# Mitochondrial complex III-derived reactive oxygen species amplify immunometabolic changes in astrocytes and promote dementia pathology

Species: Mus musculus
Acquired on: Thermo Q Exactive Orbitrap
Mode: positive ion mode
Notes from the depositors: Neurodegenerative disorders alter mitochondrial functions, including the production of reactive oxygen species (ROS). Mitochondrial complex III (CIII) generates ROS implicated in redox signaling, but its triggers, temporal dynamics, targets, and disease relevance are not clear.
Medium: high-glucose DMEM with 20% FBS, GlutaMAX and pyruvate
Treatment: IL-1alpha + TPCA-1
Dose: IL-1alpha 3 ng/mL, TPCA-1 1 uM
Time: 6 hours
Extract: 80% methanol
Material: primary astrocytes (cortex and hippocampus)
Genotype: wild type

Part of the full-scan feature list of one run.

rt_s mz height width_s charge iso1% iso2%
454 269.010 3.0e4 23 - - -
454 410.129 3.0e4 11 - - -
455 90.091 2.7e5 16 - - -
455 225.020 5.8e4 25 - - -
455 199.041 4.5e4 28 - - -
455 206.067 4.0e4 32 - - -
455 264.017 3.5e4 18 - - -
457 350.120 1.5e5 13 1 21 -
457 170.117 1.3e5 15 - - -
457 276.144 1.1e5 26 - - -
457 391.072 7.2e4 14 - - -
457 205.085 4.6e4 14 - - -
457 350.017 4.4e4 25 - - -
457 294.085 4.0e4 10 - - -
457 184.065 3.1e4 5 - - -
457 153.050 3.0e4 60 - - -
457 165.000 3.0e4 14 - - -
458 194.117 2.5e5 89 - - -
458 309.069 1.8e5 18 1 17 14
458 194.084 1.0e5 19 - - -
458 245.160 7.9e4 16 - - -
458 451.080 4.0e4 15 - - -
458 247.053 3.2e4 33 - - -
459 159.091 1.4e5 15 - - -
459 350.095 1.1e5 18 - - -
459 150.050 9.6e4 13 - - -
459 184.062 9.4e4 94 - - -
459 130.065 5.7e4 16 - - -
459 453.137 4.6e4 11 - - -
459 186.076 3.0e4 50 - - -
460 249.060 2.5e5 15 1 15 -
460 146.980 2.3e5 10 - - -
460 244.092 2.2e5 14 1 10 -
460 132.081 7.6e4 15 - - -
460 208.081 7.2e4 147 - - -
460 182.077 5.4e4 93 - - -
460 203.183 3.5e4 32 - - -
460 354.031 3.3e4 14 - - -
462 287.087 4.0e5 19 1 23 16
462 328.113 2.2e5 18 1 26 15
462 376.117 1.6e5 14 1 25 -
462 144.081 1.4e5 16 - - -
462 118.065 1.3e5 16 - - -
462 302.145 8.8e4 11 - - -
462 170.060 6.5e4 15 - - -
462 224.112 5.6e4 18 - - -
462 270.148 5.5e4 16 - - -
462 491.176 4.5e4 13 - - -
462 134.031 3.6e4 11 - - -
462 183.974 3.2e4 53 - - -
462 174.112 3.1e4 34 - - -
462 211.103 3.1e4 39 - - -
462 243.052 3.0e4 6 - - -
462 602.188 2.9e4 8 - - -
463 146.060 2.6e5 16 - - -
463 273.075 2.6e5 16 1 15 16
463 194.022 1.9e5 15 - - -
463 398.099 1.7e5 13 1 31 21
463 266.074 1.5e5 11 - - -
463 112.050 1.3e5 15 - - -
463 165.045 9.5e4 33 - - -
463 525.167 7.6e4 10 1 54 -
463 436.138 7.4e4 11 - - -
463 206.094 6.2e4 14 - - -
463 230.139 6.0e4 55 - - -
463 580.206 4.5e4 10 - - -
463 496.075 3.4e4 11 - - -
463 191.085 3.3e4 11 - - -
463 352.207 3.3e4 16 - - -
463 296.059 2.9e4 11 - - -
463 352.006 2.8e4 13 - - -
464 321.078 2.3e5 11 1 18 20
464 343.060 2.2e5 11 1 21 19
464 151.058 2.1e5 13 - - -
464 246.094 7.3e4 11 - - -
464 480.102 5.3e4 14 - - -
464 250.051 5.2e4 14 - - -
464 333.012 4.4e4 16 - - -
464 569.131 4.1e4 8 - - -
464 381.099 3.9e4 10 - - -
464 547.150 3.8e4 9 - - -
464 125.107 3.7e4 68 - - -
464 213.054 3.7e4 13 - - -
464 331.064 3.2e4 20 - - -
465 102.055 2.3e5 26 - - -
465 316.136 1.2e5 18 1 18 -
465 470.129 7.3e4 9 - - -
465 425.063 6.1e4 11 - - -
465 313.054 5.2e4 19 - - -
465 164.143 3.7e4 91 - - -
465 441.036 3.3e4 6 - - -
465 86.023 2.9e4 57 - - -
467 336.033 1.6e5 16 1 20 16
467 295.056 1.6e5 15 - - -
467 270.004 1.1e5 15 - - -
467 254.080 1.0e5 13 - - -
467 396.041 8.4e4 15 1 35 42
467 312.070 4.2e4 16 - - -
467 297.054 3.2e4 14 - - -
467 359.023 3.2e4 11 - - -
467 311.030 3.2e4 15 - - -
467 485.071 3.0e4 9 - - -
467 221.091 2.9e4 10 - - -
468 357.044 4.0e4 18 - - -
468 478.044 3.7e4 14 - - -
468 355.065 3.1e4 18 - - -
468 130.123 3.0e4 58 - - -
469 286.104 3.6e4 9 - - -
469 276.025 3.1e4 10 - - -
469 203.102 2.9e4 13 - - -
470 418.036 3.0e4 15 - - -
473 222.054 1.0e5 129 - - -
473 201.052 4.4e4 11 - - -
473 327.066 4.2e4 14 - - -
474 185.059 1.1e5 167 - - -
474 372.185 6.5e4 14 - - -
475 249.069 2.9e4 18 - - -
477 282.119 6.9e4 19 - - -
477 227.087 4.4e4 30 - - -
478 235.003 4.1e4 18 - - -
478 340.053 3.6e4 14 - - -
478 255.049 3.4e4 16 - - -
479 195.011 1.5e5 16 1 11 15
479 305.162 1.4e5 15 - - -
479 135.003 1.3e5 16 - - -
479 341.031 5.3e4 18 - - -
479 438.057 5.0e4 21 - - -
479 244.033 4.0e4 45 - - -
479 273.993 3.5e4 15 - - -
479 206.067 3.3e4 18 - - -
479 254.052 2.9e4 16 - - -
480 307.024 1.1e5 11 1 23 -
480 366.049 6.6e4 13 1 35 -
480 367.033 6.2e4 14 - - -
480 297.041 4.5e4 16 - - -
480 369.012 4.3e4 11 - - -
480 324.038 4.0e4 14 - - -
480 314.969 3.9e4 15 - - -
480 129.102 3.9e4 73 - - -
480 304.166 3.8e4 14 - - -
480 222.000 3.8e4 35 - - -
480 468.068 3.5e4 14 1 47 -
480 252.011 3.2e4 14 - - -
482 277.014 2.2e5 19 1 17 15
482 166.072 7.8e4 16 - - -
482 166.107 7.0e4 20 - - -
482 337.072 5.7e4 16 1 33 -
482 359.016 4.9e4 16 - - -
482 449.036 4.3e4 15 - - -
482 105.074 3.8e4 39 - - -
482 206.087 3.4e4 7 - - -
482 341.048 3.0e4 14 - - -
483 263.027 1.4e5 25 - - -
483 295.062 1.4e5 18 1 29 30
483 243.983 7.9e4 23 - - -
483 165.044 7.8e4 27 - - -
483 309.041 7.0e4 35 - - -
483 316.036 4.7e4 16 - - -
483 112.039 3.6e4 138 - - -
483 314.056 3.5e4 21 - - -
483 230.087 3.1e4 13 - - -
484 253.051 1.2e5 19 - - -
484 339.052 9.0e4 18 - - -
484 203.006 7.6e4 28 - - -
484 378.049 6.5e4 21 - - -
484 337.022 6.3e4 20 - - -
484 262.977 3.9e4 43 - - -
484 216.993 3.7e4 16 - - -
484 195.121 3.5e4 86 - - -
484 389.015 3.0e4 23 - - -
485 157.061 6.1e4 16 - - -
485 228.097 5.1e4 16 - - -
485 419.025 4.6e4 20 - - -
485 206.069 3.3e4 15 - - -
488 162.112 3.7e4 13 - - -
489 334.071 3.5e4 10 - - -
490 158.081 6.3e4 25 - - -
490 342.017 3.4e4 11 - - -
490 128.143 2.9e4 84 - - -
492 301.040 7.2e4 20 - - -
492 280.099 5.6e4 20 - - -
492 341.104 5.4e4 15 - - -
492 320.035 4.1e4 12 - - -
492 206.087 3.5e4 9 - - -
493 304.061 1.9e5 24 - - -
493 168.051 1.1e5 168 - - -
493 366.099 5.9e4 20 - - -
493 320.085 4.4e4 16 - - -
493 187.107 4.3e4 24 - - -
493 223.059 3.7e4 15 - - -
493 306.058 3.5e4 11 - - -
493 131.162 3.1e4 72 - - -
493 131.089 2.9e4 20 - - -
493 136.021 2.9e4 68 - - -
494 222.059 2.6e5 16 - - -
494 361.119 1.7e5 14 1 24 16
494 322.109 1.2e5 19 1 28 -
494 165.058 9.0e4 103 - - -
494 355.111 7.2e4 12 - - -
494 423.106 4.8e4 14 - - -
